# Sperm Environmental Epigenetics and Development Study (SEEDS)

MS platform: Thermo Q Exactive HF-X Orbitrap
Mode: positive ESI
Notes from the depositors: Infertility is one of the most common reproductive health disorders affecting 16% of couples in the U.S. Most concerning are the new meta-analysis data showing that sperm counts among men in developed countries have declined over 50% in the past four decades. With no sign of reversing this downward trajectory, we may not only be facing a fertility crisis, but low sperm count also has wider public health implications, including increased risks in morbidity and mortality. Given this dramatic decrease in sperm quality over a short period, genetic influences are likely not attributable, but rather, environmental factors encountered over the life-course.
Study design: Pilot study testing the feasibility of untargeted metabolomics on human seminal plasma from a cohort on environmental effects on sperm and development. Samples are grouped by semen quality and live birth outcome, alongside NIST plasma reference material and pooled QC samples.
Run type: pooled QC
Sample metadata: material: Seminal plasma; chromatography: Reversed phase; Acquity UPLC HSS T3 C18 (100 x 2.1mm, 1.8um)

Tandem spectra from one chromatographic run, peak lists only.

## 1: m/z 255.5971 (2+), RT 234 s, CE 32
MZ: 52.121 69.070 111.320 123.055 160.898 183.913 193.270 196.917 223.064 225.041 237.081 241.951 291.995
I: 41 54 44 54 72 99 49 76 100 94 67 52 51

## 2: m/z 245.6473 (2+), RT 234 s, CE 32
MZ: 56.050 58.066 74.060 84.044 84.081 86.096 129.102 130.106 147.113 203.103 222.124 236.643 240.134 245.648 258.145 260.197 371.228 389.239
I: 32 5 70 52 30 20 100 5 6 6 9 8 45 7 8 13 17 13

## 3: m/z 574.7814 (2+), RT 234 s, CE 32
MZ: 84.044 84.081 88.040 101.071 106.049 110.072 129.102 144.077 172.072 175.071 193.082 216.099 226.119 254.115 271.140 546.252 574.783 878.409
I: 67 46 34 56 41 42 63 35 99 42 88 39 31 31 100 26 38 28

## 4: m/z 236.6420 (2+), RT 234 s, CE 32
MZ: 56.050 58.065 74.060 84.044 84.081 86.096 129.102 130.106 147.113 155.082 185.092 206.115 222.123 223.064 240.134 258.145 260.197 371.229
I: 51 7 7 78 33 22 100 5 4 4 7 5 9 5 33 7 8 11

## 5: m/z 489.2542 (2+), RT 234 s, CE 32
MZ: 70.065 74.060 84.045 84.081 102.055 112.087 129.068 129.102 147.077 175.119 203.103 222.656 260.197 287.178 423.708 432.712 433.213 489.255
I: 5 6 3 6 6 3 5 18 6 4 4 4 7 4 3 24 8 100

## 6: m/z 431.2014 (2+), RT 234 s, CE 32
MZ: 68.456 70.029 84.045 84.081 86.097 88.039 109.984 110.072 129.102 130.050 147.077 148.827 156.075 201.125 216.196 227.067 229.118 270.774
I: 13 17 42 58 56 30 14 100 70 24 41 15 20 67 16 15 16 16

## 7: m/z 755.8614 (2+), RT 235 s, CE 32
MZ: 110.072 129.103 226.119 241.084 244.130 347.234 369.142 619.354 635.242 646.790 647.298 703.346 703.841 746.849 747.365 750.723 751.049 755.868
I: 26 34 5 7 7 5 5 8 5 8 5 11 6 7 5 5 9 100

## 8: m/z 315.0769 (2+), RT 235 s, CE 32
MZ: 60.045 70.065 84.045 86.097 97.028 152.057 153.062 248.636 249.134 258.146 301.061 305.679 306.181 427.729
I: 6 7 6 8 21 100 4 5 12 4 15 30 7 7

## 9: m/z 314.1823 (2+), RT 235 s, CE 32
MZ: 70.065 84.045 86.096 110.072 112.088 166.097 225.633 242.607 248.635 249.137 249.661 257.640 275.652 300.063 305.177 305.678 314.182 322.150
I: 18 11 23 10 8 16 10 7 47 11 8 12 9 13 100 32 42 9

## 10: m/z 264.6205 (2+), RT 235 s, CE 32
MZ: 84.081 86.096 207.992 214.097 226.002 233.602 234.095 242.608 243.110 244.013 251.613 260.198
I: 12 17 4 7 12 10 14 100 23 5 7 8

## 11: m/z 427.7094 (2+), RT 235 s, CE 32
MZ: 84.045 84.081 86.097 101.071 110.071 129.066 129.102 132.102 155.092 201.124 242.151 243.135 266.124 289.126 380.169 449.192 467.199 595.255
I: 84 24 62 51 100 24 18 38 25 21 19 34 30 35 18 18 25 25

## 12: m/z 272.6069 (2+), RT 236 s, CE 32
MZ: 84.081 86.096 132.102 213.076 218.586 233.075 241.588 242.084 250.594 251.095 258.901 266.060 284.069 294.053 312.063 323.079 351.073 369.085
I: 34 100 27 12 22 15 47 16 94 20 13 14 20 27 49 12 29 19

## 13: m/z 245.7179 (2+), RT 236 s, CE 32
MZ: 56.050 74.060 84.045 84.081 86.096 129.102 130.106 147.113 203.103 222.124 236.642 240.134 243.172 258.144 260.197 371.227 372.226 389.238
I: 29 66 48 31 18 100 5 4 5 8 4 43 4 8 14 18 4 14

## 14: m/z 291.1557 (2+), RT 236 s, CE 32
MZ: 60.045 69.045 70.065 86.096 99.056 110.072 117.066 145.061 166.062 173.129 176.066 187.108 218.868 251.150 262.646 282.151 324.167 437.248
I: 19 13 29 14 22 45 32 18 15 13 100 53 21 44 15 10 11 13

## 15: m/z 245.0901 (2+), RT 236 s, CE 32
MZ: 56.050 74.060 84.045 84.081 86.097 129.102 147.114 185.093 203.103 206.116 222.123 223.108 236.643 240.134 258.145 260.198 371.230 389.239
I: 32 72 55 31 19 100 5 5 6 7 12 5 9 60 10 18 25 20

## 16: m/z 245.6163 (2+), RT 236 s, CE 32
MZ: 56.050 74.060 84.045 84.081 86.097 102.056 129.102 130.105 147.113 185.093 203.103 222.124 236.643 240.134 258.146 260.195 371.226 389.238
I: 31 65 49 31 19 4 100 5 5 5 6 7 7 41 8 11 17 11

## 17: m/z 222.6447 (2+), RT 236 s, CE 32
MZ: 120.081 207.033 209.012 225.043 227.022
I: 77 27 7 100 7

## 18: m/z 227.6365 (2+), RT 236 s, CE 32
MZ: 56.050 70.065 84.045 84.081 86.097 116.071 129.102 144.997 181.098 183.913 201.924 203.938 209.092 210.991 213.924 229.996 240.135 371.228
I: 51 23 55 24 27 100 52 18 14 39 11 8 14 9 8 9 21 12

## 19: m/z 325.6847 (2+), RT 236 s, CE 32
MZ: 60.045 70.065 72.081 84.081 86.096 102.055 110.071 129.102 152.144 187.108 240.138 325.684 367.207 389.195 395.208 402.225 427.732 445.739
I: 25 100 22 14 18 8 67 22 15 38 11 23 10 9 9 19 8 27

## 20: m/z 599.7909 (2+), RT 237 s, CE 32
MZ: 110.072 120.081 129.103 156.076 195.087 235.119 319.140 373.201 387.194 396.199 477.731 478.233 526.260 590.783 591.281 599.791 636.324 817.403
I: 91 14 12 7 14 9 15 7 20 8 86 32 8 10 11 100 9 10

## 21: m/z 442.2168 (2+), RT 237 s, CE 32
MZ: 70.065 72.081 84.045 84.081 110.071 129.102 156.077 187.108 239.150 335.169 335.673 392.679 419.214 442.217 450.732 486.265 514.262 728.359
I: 5 51 7 22 49 17 43 10 7 66 17 6 5 100 15 6 9 6

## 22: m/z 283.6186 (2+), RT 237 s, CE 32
MZ: 74.060 193.072 194.075 205.072 213.585 222.589 244.605 245.592 247.080 265.043 265.095 266.111 267.003 267.604 268.981 286.013 301.060 302.061
I: 11 100 10 10 17 13 17 16 18 9 30 14 12 18 22 21 71 12

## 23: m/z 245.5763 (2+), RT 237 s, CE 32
MZ: 56.050 74.060 84.044 84.081 86.096 113.674 129.102 169.890 185.094 203.103 222.125 240.135 258.143 260.197 371.229 389.234 445.708
I: 23 62 41 29 14 5 100 5 7 6 9 41 8 14 19 12 6

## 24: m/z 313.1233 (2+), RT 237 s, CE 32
MZ: 70.065 72.081 91.055 110.071 130.050 149.024 156.049 209.103 242.604 281.051 283.029 290.121 297.044 299.062 300.061
I: 6 4 16 15 5 9 4 5 4 23 8 14 8 100 8

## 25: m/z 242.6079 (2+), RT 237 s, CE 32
MZ: 84.045 84.081 86.097 104.107 129.066 132.102 141.066 183.913 184.912 196.922 197.129 201.922 203.939 214.930 227.939 228.023 229.000 229.919
I: 43 21 77 18 6 70 8 100 9 15 72 29 8 7 37 6 22 6

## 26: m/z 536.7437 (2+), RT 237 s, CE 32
MZ: 84.081 110.071 129.103 253.093 268.139 357.670 368.122 421.717 422.218 462.243 472.696 479.238 527.739 528.238 536.744 577.266 590.344 705.370
I: 6 68 7 11 7 8 7 23 8 7 10 7 13 11 100 7 10 13

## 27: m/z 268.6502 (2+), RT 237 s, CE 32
MZ: 70.065 84.044 86.096 110.071 112.087 132.102 154.086 156.027 186.092 189.106 189.607 203.103 203.604 232.096 240.146 268.651 377.205 405.199
I: 7 8 95 49 9 23 7 50 10 52 12 26 6 17 12 100 6 27

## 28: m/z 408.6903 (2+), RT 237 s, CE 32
MZ: 70.065 72.082 84.044 84.081 86.097 88.039 101.071 110.072 129.102 183.115 187.145 201.126 317.942 600.534 778.317
I: 55 11 22 47 38 20 23 100 68 17 30 14 13 14 17

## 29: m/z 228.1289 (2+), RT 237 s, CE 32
MZ: 70.065 84.045 85.048 86.097 116.071 117.074 129.102 166.087 168.925 182.101 183.912 185.927 201.923 203.939 210.095 213.921 229.917 230.000
I: 12 21 10 9 41 38 15 9 13 10 100 16 36 27 10 21 11 19

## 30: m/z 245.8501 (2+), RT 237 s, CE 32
MZ: 56.050 74.060 84.044 84.081 86.096 129.102 240.133 371.226 483.219
I: 32 69 69 20 20 100 36 30 15

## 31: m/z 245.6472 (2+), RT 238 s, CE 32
MZ: 56.050 57.351 58.146 74.060 84.045 84.081 86.096 88.572 129.102 146.183 222.127 236.640 240.134 289.168 371.229 389.236
I: 26 11 10 65 39 25 14 10 100 12 14 12 51 11 26 14

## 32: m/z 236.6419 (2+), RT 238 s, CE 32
MZ: 56.050 63.058 73.047 84.044 84.080 86.096 89.041 129.102 188.969 204.965 206.980 207.070 222.973 223.063 225.080 240.135 258.145 371.233
I: 56 10 19 63 27 17 11 100 15 21 12 64 19 89 11 35 10 14

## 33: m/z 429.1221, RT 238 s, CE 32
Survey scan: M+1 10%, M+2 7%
MZ: 217.050 235.060 393.102 411.112 429.122
I: 1 1 2 6 100

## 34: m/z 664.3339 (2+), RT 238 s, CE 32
MZ: 110.072 129.102 130.050 147.077 187.108 260.161 524.780 534.757 535.260 582.295 582.797 591.302 591.799 606.825 607.320 629.289 655.823 664.334
I: 12 15 5 8 4 4 4 7 3 7 3 11 5 6 3 4 3 100

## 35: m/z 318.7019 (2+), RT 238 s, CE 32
MZ: 84.081 86.096 90.055 110.071 130.087 156.077 159.076 205.082 206.086 229.119 264.184 273.191 287.186 287.686 295.700 296.193 318.702 352.247
I: 28 59 10 13 7 6 21 100 10 18 6 6 18 7 6 11 78 10

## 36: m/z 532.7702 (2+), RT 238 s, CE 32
MZ: 84.045 86.097 101.071 110.071 129.102 133.060 187.144 188.147 215.139 461.549 461.880 476.229 532.770 625.777 643.302 683.301 691.820 692.320
I: 9 11 23 16 15 9 100 9 14 60 36 20 98 9 9 10 43 26

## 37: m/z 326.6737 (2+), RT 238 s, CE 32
MZ: 60.045 70.065 74.060 84.045 84.081 86.097 98.984 110.071 136.062 174.992 187.108 203.104 210.113 281.021 308.661 309.014 317.669 326.671
I: 29 80 100 78 34 26 44 76 45 23 25 37 35 53 39 37 65 24

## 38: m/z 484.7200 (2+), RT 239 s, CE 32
MZ: 70.065 72.081 84.044 84.081 86.096 110.071 119.050 129.103 136.076 233.130 261.124 403.190 403.689 484.721 621.290 708.320 709.321 805.361
I: 91 11 13 20 13 38 14 20 100 18 11 77 22 72 12 48 13 18

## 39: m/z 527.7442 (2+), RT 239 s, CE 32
MZ: 84.044 84.081 86.096 101.071 110.071 129.103 136.077 156.079 187.145 216.097 225.101 243.110 471.202 471.708 518.731 527.745 844.340 941.378
I: 25 13 48 14 100 18 12 9 16 11 12 16 81 27 10 98 16 10

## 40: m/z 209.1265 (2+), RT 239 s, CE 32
MZ: 69.070 70.065 84.044 86.097 112.087 130.050 133.585 154.608 155.109 175.118 177.611 178.113 181.097 200.614 240.145 266.161 286.149 288.203
I: 34 38 65 31 16 20 19 100 17 12 69 12 33 15 47 54 11 38

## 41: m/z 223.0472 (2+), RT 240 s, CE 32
MZ: 207.032 209.012 225.043 227.022
I: 16 5 100 8

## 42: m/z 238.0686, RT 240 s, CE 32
MZ: 73.046 107.051 123.004 141.016 146.096 192.102 207.977 208.070 224.064
I: 6 4 6 23 43 100 4 6 37

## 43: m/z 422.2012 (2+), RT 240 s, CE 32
MZ: 70.066 74.060 84.045 86.097 87.054 106.051 110.072 116.071 120.081 129.103 144.216 185.936 203.103 231.099 422.206 554.610 615.258 730.313
I: 27 14 18 100 10 10 23 37 19 29 11 10 14 11 45 14 12 17

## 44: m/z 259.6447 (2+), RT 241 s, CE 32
MZ: 84.081 127.050 136.905 145.075 164.901 180.065 183.911 185.931 201.921 202.911 203.940 213.923 213.962 214.143 218.869 227.937 232.154 242.138
I: 24 21 17 44 32 33 90 22 17 34 19 50 20 93 36 75 23 100

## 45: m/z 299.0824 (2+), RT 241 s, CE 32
MZ: 73.047 86.096 110.072 120.081 136.062 265.021 267.005 268.995 281.051 281.120 282.052 283.038 284.034 285.027 301.060 301.139 302.060
I: 5 23 5 10 43 13 9 4 80 5 25 39 8 16 100 5 20

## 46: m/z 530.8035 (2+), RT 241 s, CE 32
MZ: 84.081 129.102 130.050 140.071 147.076 186.124 203.103 231.098 234.108 240.134 257.161 415.758 419.225 472.275 490.263 530.804 589.331 702.415
I: 31 100 6 5 9 18 11 6 9 5 6 10 7 10 11 55 10 6

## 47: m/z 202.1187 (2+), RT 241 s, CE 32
MZ: 70.029 70.065 74.024 76.129 86.096 112.088 112.112 132.351 160.016 173.986 174.049 175.121 183.914 185.007 189.001 199.120 288.203 289.210
I: 63 24 25 14 66 18 14 13 23 17 14 17 19 25 67 21 100 15

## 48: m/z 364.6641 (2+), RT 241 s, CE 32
MZ: 74.060 84.044 84.081 86.097 88.040 101.071 102.055 106.050 110.072 116.072 120.082 130.050 147.076 156.076 347.149 350.113 368.120 481.202
I: 15 73 21 21 32 13 25 14 79 13 12 100 53 11 14 25 44 16

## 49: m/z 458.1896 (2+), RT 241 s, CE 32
MZ: 70.065 72.081 84.044 84.081 86.097 102.055 110.072 129.102 136.076 171.114 180.112 183.149 203.103 231.097 258.153 319.308 529.173 648.417
I: 20 59 27 75 22 11 50 100 18 13 11 15 21 13 13 11 12 11

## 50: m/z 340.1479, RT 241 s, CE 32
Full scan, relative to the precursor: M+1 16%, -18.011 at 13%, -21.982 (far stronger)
MZ: 72.081 84.044 84.081 110.072 129.101 138.128 166.069 190.085 227.062 251.107 269.123 281.096 340.152
I: 13 11 23 13 30 15 11 11 40 11 15 18 100

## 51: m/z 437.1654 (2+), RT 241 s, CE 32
MZ: 70.065 72.081 72.810 73.741 84.044 84.081 86.097 110.072 129.069 129.103 130.051 136.076 224.178 227.071 260.125 392.597 403.185 472.251
I: 100 25 20 22 96 64 53 90 28 71 30 42 25 28 27 27 26 28

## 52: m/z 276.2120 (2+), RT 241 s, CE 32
MZ: 72.081 81.070 84.044 84.081 85.028 99.080 102.056 112.112 143.002 145.050 209.656 218.168 218.868 223.010 258.689 259.144 267.209 267.699
I: 17 49 19 47 100 39 16 41 18 36 18 28 27 16 19 23 17 22

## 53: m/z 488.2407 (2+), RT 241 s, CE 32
MZ: 68.783 72.081 84.044 84.080 101.072 101.901 102.056 106.050 110.071 129.102 187.110 226.078 239.153 240.137 337.153 413.228 488.235 753.331
I: 17 100 46 44 27 16 25 71 38 85 19 22 21 18 59 19 50 21

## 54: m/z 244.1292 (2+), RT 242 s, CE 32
MZ: 70.065 84.044 84.081 110.096 116.070 129.102 138.091 149.579 156.102 175.119 185.910 226.118 229.926 235.124 244.129 286.149 304.160 415.189
I: 25 47 21 12 16 13 72 21 35 54 18 23 19 32 100 26 31 18

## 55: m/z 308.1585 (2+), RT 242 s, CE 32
MZ: 56.050 72.081 74.060 84.044 84.081 86.097 98.097 110.071 110.096 129.102 140.071 155.117 185.093 203.103 209.165 231.097 242.642 285.184
I: 17 95 77 39 34 100 43 38 19 27 18 33 14 47 72 21 21 33

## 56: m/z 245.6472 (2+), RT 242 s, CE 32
MZ: 56.050 74.060 84.045 84.081 86.097 129.102 130.050 147.076 183.912 186.124 217.080 234.108 240.134 260.198 273.152 371.228 389.243 419.226
I: 15 31 28 26 11 100 7 9 13 32 8 28 24 8 7 13 8 31

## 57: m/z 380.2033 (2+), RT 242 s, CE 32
MZ: 72.081 84.081 87.055 88.039 101.071 127.050 129.102 144.077 172.072 209.092 226.119 239.151 240.135 271.138 361.211 472.241 489.266 655.345
I: 100 24 42 73 18 18 86 24 44 30 31 27 35 21 17 27 26 16

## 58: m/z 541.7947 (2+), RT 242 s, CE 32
MZ: 84.044 84.081 129.102 130.050 140.071 147.077 168.065 203.103 231.099 426.748 491.288 512.245 533.287 541.794 611.313 724.401 725.402 852.488
I: 4 13 28 3 5 3 3 9 4 6 4 4 4 100 10 13 3 8

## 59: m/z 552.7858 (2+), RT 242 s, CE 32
MZ: 84.045 84.081 129.067 129.102 130.051 147.077 234.108 355.161 488.756 530.771 531.273 543.770 544.272 552.786 852.495 954.534 1082.588 1083.570
I: 3 2 2 3 2 4 4 2 5 4 2 2 6 100 2 2 6 3

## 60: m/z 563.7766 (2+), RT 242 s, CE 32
MZ: 191.040 448.733 508.318 513.263 526.764 527.265 541.763 542.265 548.771 549.275 554.769 555.267 563.777 874.467 1060.528 1074.550 1104.566 1105.568
I: 7 3 2 1 2 2 6 3 6 3 2 1 100 1 1 1 3 1

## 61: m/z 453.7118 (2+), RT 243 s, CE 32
MZ: 72.081 84.045 84.081 101.071 102.055 129.067 129.102 130.050 147.077 201.124 207.149 212.104 218.115 224.177 240.096 258.110 362.170 392.157
I: 9 33 9 14 13 20 10 64 100 7 9 7 10 11 16 6 7 6

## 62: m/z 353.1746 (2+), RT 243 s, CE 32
MZ: 72.081 74.060 84.045 84.081 86.096 88.039 129.102 130.050 132.102 175.072 186.124 234.110 240.135 272.179 344.190 419.225 490.262 574.247
I: 28 18 17 38 76 33 100 10 25 17 13 9 9 20 8 13 16 11

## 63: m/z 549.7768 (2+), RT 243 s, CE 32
MZ: 84.081 86.097 110.071 129.102 201.124 254.134 262.646 318.180 411.212 433.227 434.735 474.595 485.746 527.764 540.766 541.266 549.777 711.384
I: 8 7 14 11 19 5 6 7 7 6 4 5 5 9 8 12 100 12

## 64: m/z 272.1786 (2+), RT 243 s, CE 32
MZ: 56.050 72.081 74.060 84.044 84.081 86.096 129.102 138.128 140.070 183.150 203.103 240.133 272.181 295.164 312.192 313.259 371.228 442.304
I: 29 52 100 65 32 54 87 24 13 17 27 24 21 18 12 26 15 23

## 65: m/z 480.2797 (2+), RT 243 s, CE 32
MZ: 84.045 84.081 86.097 110.072 129.102 147.077 186.124 222.124 240.135 353.218 371.229 419.225 471.277 471.780 480.280 490.262 589.332 702.414
I: 9 25 8 14 100 10 20 8 30 8 11 11 21 7 32 18 14 11

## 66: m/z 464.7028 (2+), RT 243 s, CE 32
MZ: 84.045 84.081 86.096 102.055 110.071 129.066 129.102 130.050 136.076 147.077 195.077 212.103 240.098 341.145 384.152 483.216 570.261 671.296
I: 100 43 17 45 44 72 38 28 29 50 16 22 52 16 44 22 40 69

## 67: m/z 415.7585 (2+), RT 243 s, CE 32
MZ: 72.081 84.081 86.096 101.108 129.102 147.076 185.167 186.124 197.165 224.176 234.108 257.161 407.245 415.759 419.225 490.261 589.332 702.409
I: 5 65 12 6 100 7 4 22 8 4 6 6 8 54 5 9 11 5

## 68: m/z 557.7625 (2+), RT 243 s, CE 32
MZ: 84.044 84.081 86.096 110.071 129.102 201.123 366.125 526.744 527.247 535.251 535.750 536.254 548.756 551.244 552.272 557.760 653.862 722.377
I: 26 54 25 90 100 58 23 23 22 40 58 33 36 31 23 74 30 30

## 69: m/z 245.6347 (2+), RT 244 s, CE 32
MZ: 56.050 74.060 84.045 84.081 86.096 113.035 129.102 183.913 186.122 199.943 213.961 217.954 234.108 240.135 260.196 371.227 389.246 419.227
I: 24 58 45 27 16 13 100 45 12 12 12 16 12 40 12 14 13 13

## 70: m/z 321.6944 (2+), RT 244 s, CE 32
MZ: 72.081 74.060 81.070 84.044 84.081 85.029 86.031 86.096 88.039 99.080 101.072 110.071 129.103 134.045 203.104 209.165 238.117 304.178
I: 100 30 20 90 60 78 32 54 31 28 28 37 48 44 36 27 36 22

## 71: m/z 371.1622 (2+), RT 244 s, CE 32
MZ: 70.029 72.081 84.044 84.081 86.096 110.072 129.103 136.900 143.119 172.602 226.118 240.135 322.174 350.130 473.244
I: 15 49 26 59 100 45 82 13 58 13 20 16 21 15 16

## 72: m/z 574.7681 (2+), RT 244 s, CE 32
MZ: 84.044 84.081 85.754 86.097 110.071 129.102 130.051 147.076 156.076 191.040 203.105 500.233 537.750 538.256 552.752 553.256 559.763 574.767
I: 9 15 4 10 27 28 4 6 8 7 9 8 10 6 12 7 10 100

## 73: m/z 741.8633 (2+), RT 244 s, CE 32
MZ: 110.072 129.102 157.098 185.092 187.144 215.139 216.098 218.150 295.142 570.293 590.275 625.795 626.290 634.798 635.297 741.867 1268.587 1269.573
I: 13 10 6 4 47 8 5 7 5 5 7 5 5 100 41 58 13 5

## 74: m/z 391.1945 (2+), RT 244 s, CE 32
MZ: 56.050 72.081 74.060 84.045 84.081 86.096 110.071 111.075 129.103 136.076 149.024 156.077 284.100 301.127 432.186 486.544 486.878 579.250
I: 15 19 26 24 12 6 100 12 16 12 36 8 7 12 12 9 7 8
